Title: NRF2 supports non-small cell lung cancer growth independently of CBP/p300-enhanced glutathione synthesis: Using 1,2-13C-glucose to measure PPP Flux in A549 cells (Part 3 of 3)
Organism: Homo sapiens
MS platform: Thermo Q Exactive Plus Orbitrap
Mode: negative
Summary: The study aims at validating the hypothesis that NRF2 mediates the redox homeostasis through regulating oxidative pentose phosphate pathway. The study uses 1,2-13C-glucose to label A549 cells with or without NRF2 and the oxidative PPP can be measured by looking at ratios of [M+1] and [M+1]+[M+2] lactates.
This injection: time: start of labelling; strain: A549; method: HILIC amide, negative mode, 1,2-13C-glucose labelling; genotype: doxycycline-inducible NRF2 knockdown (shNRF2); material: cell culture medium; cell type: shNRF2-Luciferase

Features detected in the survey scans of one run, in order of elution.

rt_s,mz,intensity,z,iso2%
358,123.901,6.1e5,-,-
358,60.001,1.5e5,-,-
358,186.076,1.4e5,-,-
358,121.028,3.8e5,-,-
359,109.039,6.0e5,-,-
359,122.035,2.5e5,-,-
359,134.035,2.2e5,-,-
359,124.050,1.5e5,-,-
359,148.051,1.4e5,-,-
359,107.035,1.2e5,-,-
359,132.056,1.2e5,-,-
359,130.040,1.1e5,-,-
359,121.040,1.1e5,-,-
359,123.019,9.3e4,-,-
359,163.062,8.5e4,-,-
360,496.160,8.5e4,-,-
360,116.933,3.4e5,-,-
360,125.899,2.0e5,-,-
360,169.877,1.3e5,-,-
361,155.063,8.5e4,-,-
362,116.929,2.3e5,-,-
363,106.040,1.2e6,-,-
363,132.056,8.0e4,-,-
364,68.013,6.4e5,-,-
364,124.050,1.5e5,-,-
364,127.050,9.0e4,-,-
364,116.968,9.8e4,-,-
364,155.063,9.4e4,-,-
364,116.923,8.8e4,-,-
364,148.051,1.5e5,-,-
364,511.425,8.7e4,-,-
364,107.043,8.1e4,-,-
365,106.040,1.4e6,-,-
365,116.933,3.5e5,-,-
365,125.899,1.7e5,-,-
365,108.019,1.2e5,-,-
366,117.927,1.4e6,-,-
366,119.024,8.7e4,-,-
366,78.958,2.1e5,-,-
366,383.568,1.0e5,-,-
366,61.019,1.4e5,-,-
367,125.899,1.8e5,-,-
367,112.954,1.7e5,-,-
367,116.968,1.2e5,-,-
367,116.923,1.0e5,-,-
368,65.013,1.2e6,-,-
368,92.024,2.6e5,-,-
368,122.035,2.5e5,-,-
368,86.023,1.0e5,-,-
369,76.969,1.1e5,-,-
369,511.090,1.0e5,-,-
370,116.933,3.4e5,-,-
370,113.034,1.6e5,-,-
370,102.018,2.0e5,-,-
371,97.039,2.3e5,-,-
371,106.040,1.2e6,-,-
371,111.019,1.8e5,-,-
371,85.003,1.1e5,-,-
371,107.024,2.0e5,-,-
371,137.035,1.7e5,-,-
371,140.045,1.0e5,-,-
371,155.063,8.6e4,-,-
371,388.562,8.2e4,-,-
372,116.968,1.1e5,-,-
372,125.034,1.5e5,-,-
372,107.035,1.1e5,-,-
372,146.965,4.2e5,-,-
373,383.066,1.8e5,-,-
373,169.061,8.3e4,-,-
373,99.924,2.0e5,-,-
373,95.951,1.8e5,-,-
373,125.899,1.7e5,-,-
373,116.886,1.3e5,-,-
373,137.939,8.7e5,-,-
373,114.935,8.1e5,-,-
373,136.990,4.7e5,-,-
373,118.926,4.2e5,-,-
373,116.933,3.6e5,-,-
373,76.969,1.4e5,-,-
373,116.923,1.0e5,-,-
373,96.968,1.4e6,-,-
374,383.317,1.8e5,-,-
374,137.026,8.7e4,-,-
375,65.013,1.1e6,-,-
375,155.005,2.2e5,-,-
375,60.019,2.0e5,-,-
375,138.042,1.1e5,-,-
375,155.009,9.9e4,-,-
375,152.046,9.3e4,-,-
375,125.899,1.7e5,-,-
375,250.361,8.2e4,-,-
376,116.887,1.1e5,-,-
376,116.933,3.2e5,-,-
376,60.001,1.2e5,-,-
376,116.923,9.5e4,-,-
376,154.940,8.9e4,-,-
376,96.968,1.3e6,-,-
376,98.023,6.8e5,-,-
376,117.018,4.2e5,-,-
376,107.024,2.4e5,-,-
